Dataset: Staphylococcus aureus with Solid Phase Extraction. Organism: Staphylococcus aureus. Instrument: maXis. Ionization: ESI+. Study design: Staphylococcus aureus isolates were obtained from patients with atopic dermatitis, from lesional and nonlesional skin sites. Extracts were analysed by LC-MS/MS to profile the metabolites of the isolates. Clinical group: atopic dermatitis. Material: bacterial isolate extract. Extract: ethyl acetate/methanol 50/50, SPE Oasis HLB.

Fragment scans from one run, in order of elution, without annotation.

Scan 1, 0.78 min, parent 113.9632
113.9657 ... 100

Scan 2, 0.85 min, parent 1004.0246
335.2696 ... 13 / 512.9418 ... 5 / 566.9798 ... 7 / 646.3358 ... 10 / 657.9404 ... 8 / 713.9380 ... 5 /
893.8871 ... 5 / 943.9948 ... 100 / 944.9785 ... 24 / 946.0241 ... 9

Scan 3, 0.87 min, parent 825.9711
243.9396 ... 10 / 315.8945 ... 12 / 327.9851 ... 10 / 335.9170 ... 12 / 429.9100 ... 10 / 471.9146 ... 11 /
622.0284 ... 12 / 693.9517 ... 18 / 713.2575 ... 10 / 825.9653 ... 100

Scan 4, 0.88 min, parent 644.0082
350.1279 ... 13 / 400.7675 ... 5 / 414.9919 ... 9 / 461.7547 ... 16 / 497.9746 ... 9 / 541.8987 ... 8 /
644.0063 ... 100

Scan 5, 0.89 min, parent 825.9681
205.1019 ... 15 / 212.9190 ... 13 / 236.9661 ... 19 / 245.8962 ... 16 / 256.9420 ... 15 / 263.8950 ... 12 /
470.9025 ... 17 / 622.0326 ... 21 / 623.0261 ... 17 / 825.9684 ... 100

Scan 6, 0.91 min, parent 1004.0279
318.3602 ... 14 / 512.9429 ... 7 / 711.7751 ... 4 / 863.2930 ... 5 / 943.9299 ... 31 / 943.9908 ... 100 /
944.9286 ... 5 / 944.9982 ... 18 / 945.9921 ... 6 / 1001.5296 ... 4

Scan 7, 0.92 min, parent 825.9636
205.0973 ... 10 / 227.9276 ... 13 / 243.8994 ... 10 / 258.9521 ... 10 / 299.8926 ... 10 / 469.9251 ... 10 /
581.9410 ... 13 / 694.7128 ... 10 / 714.0121 ... 10 / 825.9672 ... 100

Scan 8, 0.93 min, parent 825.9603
223.9256 ... 20 / 242.9274 ... 20 / 247.9299 ... 18 / 300.9251 ... 19 / 359.9022 ... 21 / 418.8926 ... 23 /
622.0106 ... 31 / 677.9934 ... 18 / 789.8629 ... 20 / 825.9680 ... 100

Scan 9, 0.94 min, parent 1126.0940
188.0689 ... 100 / 205.0972 ... 98 / 206.0916 ... 13 / 209.0780 ... 11 / 248.9224 ... 12 / 254.9508 ... 11 /
433.9214 ... 11 / 789.9968 ... 21 / 809.9572 ... 11 / 922.0032 ... 75

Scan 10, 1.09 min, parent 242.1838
84.9583 ... 16 / 123.0773 ... 17 / 157.1199 ... 19 / 197.1585 ... 12 / 217.0095 ... 16 / 225.1316 ... 19 /
225.1513 ... 30 / 242.1854 ... 100

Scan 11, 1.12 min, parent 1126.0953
188.0697 ... 67 / 205.0930 ... 100 / 206.1009 ... 21 / 207.0961 ... 8 / 349.2508 ... 9 / 655.9894 ... 11 /
752.7850 ... 9 / 789.9807 ... 10 / 921.9956 ... 24 / 922.0488 ... 12

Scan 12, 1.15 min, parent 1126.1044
159.0890 ... 12 / 188.0684 ... 71 / 189.0766 ... 13 / 204.0077 ... 8 / 204.9481 ... 9 / 205.0685 ... 29 /
205.0945 ... 100 / 206.1033 ... 25 / 579.6144 ... 10 / 922.0104 ... 46

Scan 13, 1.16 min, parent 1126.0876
188.0400 ... 5 / 188.0688 ... 75 / 205.0963 ... 100 / 206.1079 ... 7 / 321.9271 ... 7 / 451.9510 ... 5 /
921.8986 ... 5 / 922.0027 ... 32 / 923.0005 ... 9 / 943.9411 ... 5

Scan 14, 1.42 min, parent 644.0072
321.1441 ... 15 / 387.0879 ... 12 / 574.2064 ... 10 / 644.0064 ... 100

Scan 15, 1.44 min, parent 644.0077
244.9314 ... 8 / 331.1001 ... 18 / 339.2152 ... 13 / 368.7763 ... 18 / 384.8334 ... 15 / 391.0417 ... 22 /
571.1177 ... 14 / 584.1049 ... 12 / 595.1399 ... 15 / 644.0058 ... 100

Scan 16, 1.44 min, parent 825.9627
179.9504 ... 14 / 205.0943 ... 40 / 245.8937 ... 16 / 275.9013 ... 13 / 469.9121 ... 13 / 581.9379 ... 13 /
622.0251 ... 49 / 623.0488 ... 12 / 822.0279 ... 14 / 825.9680 ... 100

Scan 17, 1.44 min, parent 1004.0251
346.9109 ... 6 / 547.5740 ... 5 / 943.8147 ... 6 / 943.8940 ... 15 / 943.9911 ... 100 / 944.2127 ... 5 /
944.8918 ... 5 / 944.9913 ... 19 / 945.0576 ... 6 / 946.0089 ... 9

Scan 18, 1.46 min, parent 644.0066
255.0496 ... 58 / 305.2352 ... 39 / 324.8481 ... 56 / 326.9993 ... 61 / 436.1440 ... 44 / 468.7289 ... 71 /
581.3256 ... 23 / 588.9573 ... 40 / 642.2341 ... 100

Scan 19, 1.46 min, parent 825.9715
188.0750 ... 22 / 232.9117 ... 17 / 245.8890 ... 13 / 247.8491 ... 17 / 535.7754 ... 15 / 545.9534 ... 15 /
547.0377 ... 16 / 581.9297 ... 26 / 622.0427 ... 22 / 825.9627 ... 100

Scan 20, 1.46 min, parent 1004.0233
433.8996 ... 7 / 510.4993 ... 11 / 514.8854 ... 9 / 582.8055 ... 8 / 828.6152 ... 6 / 943.7394 ... 6 /
943.9071 ... 6 / 943.9896 ... 100 / 944.9965 ... 30 / 945.9744 ... 6

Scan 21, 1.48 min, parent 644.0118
332.9406 ... 16 / 337.3901 ... 3 / 340.8176 ... 13 / 417.1744 ... 14 / 580.3028 ... 14 / 597.9471 ... 6 /
644.0153 ... 100

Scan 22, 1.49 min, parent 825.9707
164.9540 ... 6 / 266.8892 ... 10 / 337.9035 ... 14 / 339.8844 ... 12 / 356.9017 ... 8 / 566.0231 ... 10 /
581.9298 ... 7 / 622.0399 ... 9 / 693.9448 ... 22 / 825.9627 ... 100

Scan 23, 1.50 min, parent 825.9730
188.0697 ... 12 / 245.8892 ... 15 / 247.8870 ... 11 / 263.9126 ... 14 / 268.8568 ... 12 / 332.2994 ... 10 /
337.8981 ... 20 / 357.9019 ... 14 / 444.0246 ... 11 / 825.9731 ... 100

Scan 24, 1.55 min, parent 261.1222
136.0768 ... 100 / 219.9218 ... 30 / 233.1211 ... 55 / 234.1396 ... 22

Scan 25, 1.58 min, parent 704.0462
80.9424 ... 6 / 244.1890 ... 30 / 283.1506 ... 7 / 377.8217 ... 5 / 445.1338 ... 21 / 643.8754 ... 22 /
644.0038 ... 100 / 645.0095 ... 22 / 646.0079 ... 29

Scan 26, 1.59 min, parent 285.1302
153.1239 ... 15 / 166.0629 ... 18 / 214.1704 ... 19 / 227.1855 ... 21 / 257.1367 ... 29 / 265.2442 ... 35 /
266.2524 ... 12 / 283.1089 ... 15 / 285.1289 ... 100

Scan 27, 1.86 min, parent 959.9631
359.9535 ... 25 / 362.9219 ... 23 / 455.0032 ... 16 / 488.8440 ... 16 / 622.0140 ... 17 / 677.9828 ... 21 /
825.6569 ... 20 / 826.0048 ... 18 / 958.0020 ... 21 / 959.9672 ... 100

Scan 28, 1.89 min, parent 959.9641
335.1923 ... 13 / 421.1285 ... 16 / 425.0801 ... 13 / 480.4808 ... 18 / 527.9762 ... 19 / 566.9544 ... 19 /
813.1700 ... 15 / 902.9781 ... 13 / 957.9857 ... 29 / 959.9650 ... 100

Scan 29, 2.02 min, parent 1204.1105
283.1054 ... 100 / 284.1088 ... 19 / 490.0916 ... 6 / 671.1053 ... 6 / 943.7271 ... 6 / 943.8795 ... 6 /
943.9937 ... 92 / 945.0090 ... 20 / 1029.1434 ... 6 / 1042.2614 ... 6

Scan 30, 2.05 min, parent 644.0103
171.1107 ... 10 / 204.0354 ... 6 / 283.0950 ... 13 / 369.8379 ... 10 / 384.9905 ... 8 / 471.1620 ... 8 /
644.0121 ... 100

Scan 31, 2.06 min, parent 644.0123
299.9384 ... 17 / 330.0356 ... 13 / 333.4066 ... 9 / 343.1842 ... 11 / 396.2245 ... 9 / 409.0925 ... 8 /
485.1273 ... 9 / 583.3484 ... 15 / 642.2543 ... 7 / 644.0076 ... 100

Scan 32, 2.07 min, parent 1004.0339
161.0132 ... 12 / 349.1143 ... 12 / 367.1274 ... 17 / 428.1561 ... 17 / 541.1041 ... 13 / 567.0229 ... 20 /
756.1245 ... 13 / 853.9061 ... 13 / 944.0005 ... 100 / 944.9799 ... 83

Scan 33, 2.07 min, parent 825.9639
175.9845 ... 14 / 262.9064 ... 11 / 469.9331 ... 12 / 499.1438 ... 12 / 581.8785 ... 15 / 621.2874 ... 11 /
622.0637 ... 12 / 693.9462 ... 11 / 790.0200 ... 14 / 825.9695 ... 100

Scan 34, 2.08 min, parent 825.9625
245.8898 ... 14 / 247.9335 ... 14 / 256.9175 ... 13 / 335.8758 ... 10 / 335.9149 ... 10 / 337.9041 ... 12 /
342.9200 ... 10 / 399.9174 ... 11 / 693.9333 ... 18 / 825.9615 ... 100

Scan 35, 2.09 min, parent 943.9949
258.0719 ... 10 / 281.0247 ... 9 / 331.0647 ... 11 / 441.1051 ... 9 / 621.9142 ... 9 / 677.1656 ... 7 /
678.9906 ... 9 / 769.0731 ... 8 / 787.9963 ... 7 / 944.0018 ... 100

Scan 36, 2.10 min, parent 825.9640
266.8500 ... 16 / 281.2669 ... 12 / 337.9073 ... 15 / 420.9434 ... 13 / 581.9441 ... 18 / 582.0057 ... 16 /
673.2649 ... 14 / 695.9417 ... 19 / 822.0425 ... 12 / 825.9721 ... 100

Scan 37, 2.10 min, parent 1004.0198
84.9127 ... 23 / 243.0289 ... 14 / 317.1024 ... 16 / 395.8899 ... 14 / 605.1685 ... 24 / 625.0601 ... 20 /
833.2699 ... 16 / 922.0024 ... 14 / 943.9934 ... 100 / 945.0120 ... 29

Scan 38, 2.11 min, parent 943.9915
226.0786 ... 6 / 267.0622 ... 6 / 304.1255 ... 11 / 510.8061 ... 12 / 564.9626 ... 7 / 617.0806 ... 8 /
677.9267 ... 8 / 716.4276 ... 7 / 796.4129 ... 6 / 943.9838 ... 100

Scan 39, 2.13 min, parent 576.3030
217.1137 ... 93 / 235.1254 ... 46 / 247.1155 ... 30 / 249.0908 ... 27 / 266.1200 ... 37 / 294.1202 ... 40 /
314.1676 ... 100 / 315.1707 ... 39 / 363.1841 ... 56 / 576.3032 ... 58

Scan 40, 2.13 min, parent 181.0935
128.9391 ... 15 / 141.9631 ... 20 / 157.9739 ... 15 / 159.9662 ... 38 / 181.0942 ... 100

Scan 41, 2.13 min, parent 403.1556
136.0547 ... 15 / 155.1226 ... 22 / 173.0906 ... 19 / 173.1414 ... 20 / 181.1413 ... 15 / 217.1272 ... 19 /
244.1242 ... 74 / 262.1194 ... 29 / 299.2011 ... 24 / 403.1571 ... 100

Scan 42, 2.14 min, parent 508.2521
110.0677 ... 100 / 166.0960 ... 32 / 217.1214 ... 35 / 227.1112 ... 89 / 228.1204 ... 45 / 364.0528 ... 36 /
391.2086 ... 78 / 403.1235 ... 28 / 419.2359 ... 32 / 437.2180 ... 64

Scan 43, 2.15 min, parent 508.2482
166.0633 ... 9 / 209.1072 ... 6 / 227.1112 ... 25 / 228.1146 ... 5 / 298.2050 ... 6 / 335.1210 ... 5 /
391.1668 ... 5 / 391.2053 ... 5 / 419.2028 ... 8 / 508.2480 ... 100

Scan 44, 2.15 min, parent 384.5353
110.0708 ... 32 / 199.1076 ... 42 / 213.1217 ... 32 / 217.1186 ... 100 / 235.1189 ... 39 / 248.1121 ... 36 /
249.0973 ... 58 / 266.1152 ... 36 / 314.1679 ... 49 / 363.1766 ... 31

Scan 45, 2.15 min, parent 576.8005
207.1185 ... 22 / 217.1185 ... 65 / 218.1171 ... 30 / 235.1190 ... 58 / 249.0962 ... 48 / 266.1260 ... 31 /
314.1686 ... 100 / 345.1638 ... 35 / 363.1840 ... 27 / 576.7982 ... 25

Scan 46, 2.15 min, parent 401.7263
110.0674 ... 17 / 136.0783 ... 29 / 150.0909 ... 17 / 170.0989 ... 12 / 179.0355 ... 21 / 200.1430 ... 23 /
203.0963 ... 15 / 244.1279 ... 100 / 245.1370 ... 19 / 299.2064 ... 41

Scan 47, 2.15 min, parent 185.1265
114.9607 ... 19 / 154.9570 ... 70 / 162.9352 ... 64 / 163.9681 ... 100 / 168.0951 ... 74 / 169.0827 ... 46 /
180.0114 ... 73

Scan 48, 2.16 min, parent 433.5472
110.0688 ... 30 / 193.1069 ... 35 / 199.1071 ... 32 / 217.1170 ... 54 / 221.1040 ... 57 / 285.0956 ... 48 /
310.1417 ... 24 / 314.1654 ... 100 / 364.1500 ... 21 / 413.1542 ... 42

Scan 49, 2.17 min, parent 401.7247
129.1019 ... 52 / 147.0735 ... 100 / 183.1483 ... 62 / 219.9794 ... 62 / 244.1201 ... 58 / 245.1247 ... 65 /
259.1413 ... 54 / 281.1682 ... 54 / 299.1765 ... 51 / 299.2057 ... 52

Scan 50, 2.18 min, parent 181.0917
129.9776 ... 12 / 159.9680 ... 52 / 177.9811 ... 20 / 179.0830 ... 13 / 181.0949 ... 100

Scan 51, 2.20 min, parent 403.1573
217.1329 ... 13 / 244.1036 ... 17 / 259.1432 ... 17 / 262.0957 ... 15 / 266.0916 ... 15 / 272.1464 ... 12 /
302.9843 ... 16 / 305.1157 ... 14 / 339.2117 ... 14 / 403.1523 ... 100

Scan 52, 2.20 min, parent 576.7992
207.1248 ... 32 / 217.0791 ... 32 / 217.1165 ... 100 / 235.1153 ... 56 / 266.1247 ... 69 / 314.1706 ... 98 /
350.1387 ... 35 / 363.1815 ... 35 / 500.2306 ... 37 / 575.2872 ... 28

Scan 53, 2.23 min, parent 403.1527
136.0691 ... 13 / 185.1257 ... 10 / 244.1556 ... 12 / 259.1482 ... 10 / 271.1299 ... 13 / 283.0992 ... 11 /
312.1282 ... 12 / 319.0227 ... 13 / 373.2106 ... 11 / 403.1572 ... 100

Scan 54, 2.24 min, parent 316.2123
84.0462 ... 14 / 102.0893 ... 28 / 173.1266 ... 14 / 195.1498 ... 12 / 201.1191 ... 8 / 244.0973 ... 13 /
246.1046 ... 13 / 257.0409 ... 10 / 291.0355 ... 15 / 316.2111 ... 100

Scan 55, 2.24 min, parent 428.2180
101.0679 ... 33 / 195.1077 ... 24 / 217.1150 ... 62 / 218.1296 ... 24 / 235.1180 ... 60 / 269.1097 ... 100 /
296.1569 ... 47 / 314.1752 ... 26 / 363.1728 ... 40 / 380.1462 ... 28

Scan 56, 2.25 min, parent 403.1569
101.1045 ... 5 / 148.0566 ... 12 / 218.1183 ... 5 / 231.1504 ... 6 / 259.1371 ... 5 / 291.1444 ... 6 /
384.2170 ... 6 / 385.3026 ... 5 / 401.1015 ... 7 / 403.1538 ... 100

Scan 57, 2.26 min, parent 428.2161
166.0602 ... 32 / 217.1156 ... 100 / 235.1194 ... 28 / 266.1221 ... 31 / 269.1085 ... 33 / 296.1591 ... 43 /
314.1688 ... 98 / 315.1725 ... 24 / 380.1698 ... 19 / 397.1663 ... 32

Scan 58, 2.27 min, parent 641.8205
217.1134 ... 62 / 266.1212 ... 36 / 269.1036 ... 43 / 314.1663 ... 100 / 315.1732 ... 33 / 339.1964 ... 21 /
363.1706 ... 20 / 364.1823 ... 27 / 397.1669 ... 50 / 641.8160 ... 31

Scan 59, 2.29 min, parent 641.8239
213.1260 ... 21 / 217.1190 ... 45 / 235.1125 ... 22 / 266.1263 ... 23 / 269.1065 ... 94 / 314.1649 ... 100 /
315.1734 ... 39 / 363.1777 ... 44 / 397.1557 ... 49 / 641.8295 ... 25

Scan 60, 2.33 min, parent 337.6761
84.0474 ... 7 / 143.1170 ... 96 / 147.0760 ... 13 / 171.1126 ... 55 / 233.1261 ... 16 / 244.1292 ... 100 /
245.1260 ... 12 / 261.0536 ... 8 / 262.1243 ... 10 / 268.1625 ... 14

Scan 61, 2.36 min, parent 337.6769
143.1173 ... 54 / 144.1208 ... 10 / 147.0718 ... 10 / 171.1117 ... 43 / 172.1181 ... 9 / 226.1587 ... 8 /
233.1284 ... 11 / 244.1257 ... 100 / 245.1267 ... 14 / 268.1644 ... 6

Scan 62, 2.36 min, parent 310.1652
104.0484 ... 100 / 130.0797 ... 5 / 144.0584 ... 23 / 227.1059 ... 24 / 244.1291 ... 32 / 244.1664 ... 24

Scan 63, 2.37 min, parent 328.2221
169.1300 ... 17 / 197.1220 ... 15 / 203.0894 ... 19 / 209.9497 ... 19 / 212.0976 ... 20 / 229.1552 ... 100 /
230.1591 ... 16 / 267.2858 ... 25 / 307.1750 ... 21 / 326.0853 ... 16

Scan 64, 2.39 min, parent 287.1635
103.0757 ... 10 / 116.0683 ... 100 / 127.0844 ... 7 / 155.0950 ... 7 / 186.1266 ... 8 / 197.0949 ... 8 /
213.1608 ... 10 / 217.0765 ... 8 / 230.1814 ... 7 / 265.0017 ... 5

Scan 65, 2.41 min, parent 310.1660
104.0538 ... 100 / 106.0510 ... 11 / 166.1041 ... 9 / 173.1106 ... 10 / 219.0972 ... 12 / 243.1799 ... 11 /
244.1648 ... 68 / 264.0741 ... 15 / 275.0907 ... 11 / 300.1665 ... 10

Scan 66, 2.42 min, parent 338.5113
104.0589 ... 34 / 110.0709 ... 86 / 130.0848 ... 22 / 209.1103 ... 27 / 221.1436 ... 26 / 244.1638 ... 100 /
255.1094 ... 24 / 261.1241 ... 23 / 314.1181 ... 25 / 314.1844 ... 31

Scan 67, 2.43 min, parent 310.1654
104.0513 ... 100 / 105.0592 ... 10 / 217.1307 ... 18 / 218.1332 ... 13 / 226.1519 ... 20 / 244.1160 ... 9 /
244.1653 ... 49 / 245.1642 ... 7 / 276.0866 ... 7 / 283.1472 ... 8

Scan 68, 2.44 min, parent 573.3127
160.1189 ... 8 / 169.1063 ... 13 / 173.0884 ... 10 / 205.0093 ... 10 / 245.1085 ... 9 / 245.1290 ... 13 /
302.1571 ... 9 / 314.1732 ... 9 / 351.1307 ... 8 / 573.3129 ... 100

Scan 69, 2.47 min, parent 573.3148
153.0738 ... 13 / 215.1362 ... 19 / 226.1185 ... 15 / 249.1028 ... 14 / 270.1154 ... 16 / 292.1203 ... 23 /
330.1070 ... 14 / 411.0901 ... 17 / 464.0366 ... 14 / 573.3132 ... 100

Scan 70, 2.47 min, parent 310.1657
104.0515 ... 100 / 105.0553 ... 5 / 106.0498 ... 5 / 147.1123 ... 5 / 217.1297 ... 9 / 226.1526 ... 7 /
229.0991 ... 5 / 244.1647 ... 50 / 245.1313 ... 7 / 310.1665 ... 19

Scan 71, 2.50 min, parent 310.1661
104.0519 ... 100 / 106.0486 ... 5 / 129.1006 ... 6 / 201.1030 ... 6 / 217.1318 ... 12 / 226.1556 ... 6 /
229.0977 ... 10 / 244.1620 ... 66 / 245.1673 ... 9 / 310.1689 ... 17

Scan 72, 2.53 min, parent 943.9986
234.1378 ... 5 / 361.8516 ... 9 / 406.8422 ... 6 / 487.1694 ... 8 / 522.5173 ... 11 / 622.0544 ... 9 /
641.3087 ... 7 / 681.1438 ... 6 / 732.3564 ... 6 / 943.9876 ... 100

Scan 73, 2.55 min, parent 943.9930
213.0785 ... 14 / 233.1317 ... 21 / 245.0962 ... 15 / 256.1111 ... 14 / 284.1214 ... 25 / 439.1839 ... 13 /
541.9232 ... 13 / 688.2922 ... 12 / 796.8422 ... 15 / 943.9832 ... 100

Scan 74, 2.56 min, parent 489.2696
171.0583 ... 15 / 211.1360 ... 45 / 226.1056 ... 13 / 233.1232 ... 27 / 241.1012 ... 14 / 261.1192 ... 33 /
278.0790 ... 14 / 326.1749 ... 13 / 374.2079 ... 22 / 489.2752 ... 100

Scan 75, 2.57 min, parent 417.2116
120.0833 ... 16 / 155.0798 ... 20 / 159.0639 ... 24 / 186.1317 ... 17 / 216.1273 ... 25 / 217.1184 ... 17 /
263.1422 ... 29 / 287.1182 ... 16 / 302.1492 ... 100 / 409.1865 ... 18

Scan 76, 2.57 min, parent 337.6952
104.0579 ... 25 / 185.1626 ... 100 / 186.1647 ... 39 / 202.1090 ... 20 / 213.1607 ... 45 / 244.1110 ... 24 /
244.1393 ... 29 / 244.1608 ... 31 / 266.1067 ... 21 / 313.1104 ... 24

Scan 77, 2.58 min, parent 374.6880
104.0523 ... 26 / 167.0797 ... 73 / 185.0977 ... 17 / 215.0844 ... 17 / 217.1318 ... 19 / 226.1557 ... 24 /
233.0940 ... 72 / 243.0788 ... 31 / 244.1625 ... 100 / 245.1672 ... 17

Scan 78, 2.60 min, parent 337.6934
108.0508 ... 26 / 185.1660 ... 100 / 205.1172 ... 21 / 213.1575 ... 48 / 222.0857 ... 20 / 237.1163 ... 24 /
238.1348 ... 24 / 244.1617 ... 33 / 334.1572 ... 22 / 336.1790 ... 23

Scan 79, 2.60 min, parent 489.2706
116.0744 ... 22 / 205.1096 ... 24 / 211.1407 ... 56 / 233.1297 ... 46 / 246.1270 ... 26 / 261.1166 ... 34 /
316.1701 ... 24 / 374.2056 ... 35 / 460.2266 ... 24 / 489.2768 ... 100

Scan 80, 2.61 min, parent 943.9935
185.1630 ... 12 / 196.0932 ... 10 / 284.1187 ... 12 / 409.2788 ... 11 / 462.2190 ... 9 / 497.2742 ... 14 /
670.2855 ... 11 / 693.0591 ... 11 / 763.2285 ... 10 / 943.9910 ... 100

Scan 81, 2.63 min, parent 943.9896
347.1123 ... 20 / 392.1699 ... 12 / 418.2135 ... 12 / 419.0699 ... 12 / 500.1529 ... 12 / 538.7452 ... 12 /
540.2313 ... 12 / 795.8893 ... 13 / 934.4702 ... 12 / 944.0031 ... 100

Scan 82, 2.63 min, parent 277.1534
103.0510 ... 75 / 120.0831 ... 62 / 136.0684 ... 100 / 188.0590 ... 82 / 204.1367 ... 90 / 249.1611 ... 48 /
259.0560 ... 51 / 261.1128 ... 45

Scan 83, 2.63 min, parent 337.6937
110.0662 ... 27 / 116.0726 ... 25 / 147.1081 ... 33 / 185.1666 ... 100 / 186.1667 ... 29 / 213.0867 ... 29 /
213.1634 ... 42 / 244.1178 ... 38 / 304.1351 ... 27 / 313.1081 ... 26

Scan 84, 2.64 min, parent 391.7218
86.1006 ... 20 / 116.0692 ... 18 / 130.0508 ... 39 / 182.9038 ... 25 / 195.1182 ... 20 / 200.1165 ... 24 /
200.1362 ... 100 / 228.1320 ... 43 / 248.1147 ... 23 / 248.1270 ... 22

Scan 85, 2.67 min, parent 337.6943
110.0667 ... 9 / 185.1628 ... 100 / 186.1671 ... 11 / 205.0947 ... 6 / 213.1603 ... 29 / 214.1567 ... 6 /
244.1218 ... 19 / 266.1066 ... 10 / 297.1164 ... 7 / 334.1667 ... 18

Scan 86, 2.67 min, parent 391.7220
87.0919 ... 24 / 130.0485 ... 48 / 183.1126 ... 25 / 200.1335 ... 100 / 201.1391 ... 42 / 221.1275 ... 24 /
228.1299 ... 56 / 231.1005 ... 58 / 248.1236 ... 48 / 280.2014 ... 35

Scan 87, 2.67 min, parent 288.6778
86.0996 ... 16 / 110.0671 ... 56 / 116.0686 ... 100 / 178.1321 ... 16 / 187.1372 ... 14 / 200.1086 ... 15 /
223.1564 ... 22 / 251.1482 ... 52 / 252.1545 ... 21 / 280.1268 ... 15

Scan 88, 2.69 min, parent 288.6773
110.0699 ... 12 / 116.0472 ... 11 / 116.0685 ... 100 / 178.1297 ... 18 / 222.0193 ... 9 / 223.1561 ... 36 /
229.1552 ... 9 / 249.1605 ... 11 / 251.1383 ... 41 / 252.1449 ... 18

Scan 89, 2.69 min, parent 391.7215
130.0468 ... 34 / 147.0747 ... 57 / 149.0113 ... 35 / 183.1150 ... 33 / 200.1416 ... 100 / 203.0926 ... 32 /
228.1315 ... 71 / 232.1024 ... 29 / 248.1254 ... 32 / 282.1794 ... 31

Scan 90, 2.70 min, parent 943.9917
267.1068 ... 77 / 276.1628 ... 86 / 321.2396 ... 74 / 356.2227 ... 84 / 489.2612 ... 82 / 514.0635 ... 81 /
566.2051 ... 88 / 669.2814 ... 100 / 713.0944 ... 77 / 867.7339 ... 81

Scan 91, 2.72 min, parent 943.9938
121.1003 ... 10 / 320.9160 ... 10 / 344.1909 ... 10 / 358.6684 ... 11 / 371.1469 ... 10 / 427.1650 ... 9 /
529.2495 ... 13 / 545.9573 ... 13 / 759.1882 ... 11 / 943.9832 ... 100

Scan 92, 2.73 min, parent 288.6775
86.0933 ... 7 / 110.0691 ... 30 / 116.0702 ... 100 / 117.0730 ... 10 / 178.1325 ... 24 / 206.1244 ... 5 /
223.1531 ... 22 / 224.1581 ... 7 / 251.1503 ... 58 / 252.1546 ... 9

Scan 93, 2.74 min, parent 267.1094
238.1083 ... 23 / 267.1105 ... 100

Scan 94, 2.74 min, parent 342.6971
112.1161 ... 21 / 133.0646 ... 41 / 199.1932 ... 18 / 213.0876 ... 55 / 215.1427 ... 27 / 217.1427 ... 19 /
229.1358 ... 18 / 230.1123 ... 94 / 243.0346 ... 21 / 243.1333 ... 100

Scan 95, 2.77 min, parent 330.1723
102.0546 ... 40 / 148.0614 ... 54 / 171.0991 ... 59 / 197.1041 ... 38 / 211.1428 ... 34 / 217.1395 ... 36 /
227.0972 ... 34 / 245.1052 ... 100 / 268.1607 ... 86 / 320.0975 ... 50

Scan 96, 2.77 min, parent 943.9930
267.1140 ... 12 / 268.1038 ... 17 / 292.1424 ... 10 / 436.1838 ... 8 / 508.1580 ... 9 / 653.3296 ... 9 /
681.3173 ... 8 / 756.5555 ... 10 / 760.7631 ... 9 / 943.9948 ... 100

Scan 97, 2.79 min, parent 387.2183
106.0469 ... 100 / 120.0780 ... 35 / 183.1488 ... 44 / 197.1293 ... 58 / 203.1013 ... 77 / 214.1275 ... 82 /
244.1653 ... 39 / 278.1519 ... 89 / 311.1777 ... 36 / 316.1814 ... 47

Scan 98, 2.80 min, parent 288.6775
86.0962 ... 5 / 110.0705 ... 33 / 116.0696 ... 100 / 117.0717 ... 3 / 138.0652 ... 3 / 178.1323 ... 9 /
223.1539 ... 16 / 224.1532 ... 5 / 251.1470 ... 41 / 252.1530 ... 5

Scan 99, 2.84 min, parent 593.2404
227.1053 ... 20 / 229.1479 ... 27 / 244.1675 ... 27 / 285.1683 ... 20 / 317.0651 ... 21 / 364.0815 ... 19 /
467.1842 ... 20 / 522.7969 ... 22 / 590.3209 ... 21 / 593.2371 ... 100

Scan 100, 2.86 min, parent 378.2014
86.0955 ... 29 / 120.0779 ... 22 / 184.1026 ... 42 / 184.1529 ... 20 / 203.0687 ... 24 / 211.1453 ... 33 /
212.1021 ... 34 / 229.1532 ... 63 / 244.1272 ... 100 / 261.1602 ... 24

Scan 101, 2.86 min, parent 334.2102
86.0908 ... 43 / 96.0784 ... 24 / 164.1024 ... 28 / 167.0787 ... 51 / 195.0569 ... 26 / 201.1217 ... 100 /
212.1025 ... 72 / 229.1567 ... 71 / 230.1583 ... 25 / 291.1323 ... 32

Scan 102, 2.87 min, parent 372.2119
76.0383 ... 16 / 156.0851 ... 17 / 183.0755 ... 16 / 214.1273 ... 47 / 230.1098 ... 47 / 231.1055 ... 17 /
244.1281 ... 24 / 278.1657 ... 28 / 285.1277 ... 17 / 286.1714 ... 100

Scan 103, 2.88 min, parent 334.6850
139.0858 ... 7 / 155.0761 ... 8 / 164.1040 ... 14 / 167.0768 ... 14 / 201.0935 ... 7 / 201.1204 ... 100 /
203.1137 ... 7 / 212.1034 ... 33 / 229.1170 ... 20 / 229.1543 ... 47

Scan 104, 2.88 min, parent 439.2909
187.1039 ... 34 / 198.1219 ... 36 / 201.1183 ... 32 / 211.1440 ... 50 / 229.1536 ... 100 / 244.1802 ... 40 /
278.0034 ... 39 / 326.2102 ... 67 / 327.2037 ... 58 / 373.1517 ... 30

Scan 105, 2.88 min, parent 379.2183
115.0878 ... 59 / 120.0821 ... 58 / 197.0995 ... 76 / 212.0941 ... 93 / 214.1246 ... 86 / 227.1016 ... 92 /
244.1284 ... 59 / 261.1468 ... 59 / 300.1840 ... 64 / 338.2213 ... 100

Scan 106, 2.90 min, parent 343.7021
112.0800 ... 5 / 169.1065 ... 10 / 183.1470 ... 4 / 197.1012 ... 7 / 201.1010 ... 4 / 214.1294 ... 14 /
229.1519 ... 100 / 230.1532 ... 19 / 311.1757 ... 5 / 342.1906 ... 4

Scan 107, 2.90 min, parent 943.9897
129.1010 ... 11 / 312.1775 ... 9 / 320.9510 ... 11 / 335.1567 ... 12 / 337.9633 ... 11 / 370.1171 ... 10 /
633.3161 ... 15 / 654.8845 ... 11 / 815.0673 ... 10 / 943.9900 ... 100

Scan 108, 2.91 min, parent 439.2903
96.0740 ... 14 / 110.0714 ... 13 / 127.0727 ... 11 / 182.0753 ... 13 / 204.0907 ... 11 / 211.1400 ... 31 /
229.1539 ... 68 / 310.1676 ... 11 / 326.2077 ... 24 / 439.2957 ... 100

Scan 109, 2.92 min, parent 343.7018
157.1071 ... 2 / 169.1061 ... 6 / 183.1463 ... 2 / 197.1008 ... 6 / 214.1288 ... 15 / 229.1523 ... 100 /
230.1558 ... 15 / 278.1516 ... 4 / 311.1809 ... 3 / 343.7023 ... 2

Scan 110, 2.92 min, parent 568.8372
198.1213 ... 2 / 213.0825 ... 5 / 215.1358 ... 3 / 226.1175 ... 14 / 228.1705 ... 5 / 230.1116 ... 100 /
231.1138 ... 9 / 329.1819 ... 6 / 339.1998 ... 6 / 468.2390 ... 7

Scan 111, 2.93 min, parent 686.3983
169.1041 ... 7 / 197.1024 ... 6 / 205.1112 ... 5 / 229.1522 ... 11 / 266.1155 ... 6 / 302.1491 ... 4 /
363.1808 ... 5 / 573.3069 ... 7 / 669.3761 ... 5 / 686.3987 ... 100

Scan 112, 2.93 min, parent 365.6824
133.0322 ... 18 / 147.1140 ... 19 / 167.0808 ... 97 / 199.1142 ... 15 / 215.0729 ... 20 / 215.0947 ... 15 /
217.1311 ... 38 / 218.1304 ... 18 / 243.0883 ... 15 / 244.1657 ... 100

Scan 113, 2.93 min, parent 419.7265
183.1511 ... 6 / 217.1330 ... 10 / 218.1347 ... 6 / 230.1122 ... 100 / 231.1229 ... 8 / 245.1272 ... 13 /
337.2161 ... 13 / 365.2062 ... 10 / 366.2172 ... 7 / 399.2031 ... 14

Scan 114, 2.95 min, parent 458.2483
130.0599 ... 11 / 170.0679 ... 10 / 171.1163 ... 11 / 197.1376 ... 12 / 208.1125 ... 10 / 230.1162 ... 12 /
283.1270 ... 10 / 376.9651 ... 9 / 430.2582 ... 28 / 458.2480 ... 100

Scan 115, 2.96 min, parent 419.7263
183.1472 ... 16 / 213.0860 ... 10 / 217.1334 ... 13 / 230.1124 ... 100 / 231.1169 ... 10 / 245.1239 ... 11 /
252.1331 ... 8 / 337.2213 ... 19 / 365.2158 ... 15 / 399.1993 ... 6

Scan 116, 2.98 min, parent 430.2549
86.0850 ... 19 / 217.1297 ... 100 / 229.1509 ... 25 / 230.1078 ... 26 / 245.1274 ... 79 / 298.2024 ... 18 /
359.2057 ... 31 / 365.2016 ... 22 / 409.0211 ... 18 / 413.4006 ... 18

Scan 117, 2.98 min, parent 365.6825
104.0471 ... 27 / 106.0497 ... 26 / 129.1006 ... 26 / 130.0669 ... 21 / 167.0798 ... 51 / 167.1019 ... 22 /
193.1138 ... 26 / 219.1484 ... 29 / 229.1513 ... 40 / 244.1667 ... 100

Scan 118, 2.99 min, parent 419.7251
155.0809 ... 6 / 183.1492 ... 6 / 213.0839 ... 6 / 217.1316 ... 8 / 230.1120 ... 100 / 231.1134 ... 8 /
245.1277 ... 8 / 252.1354 ... 7 / 337.2188 ... 12 / 365.2164 ... 20
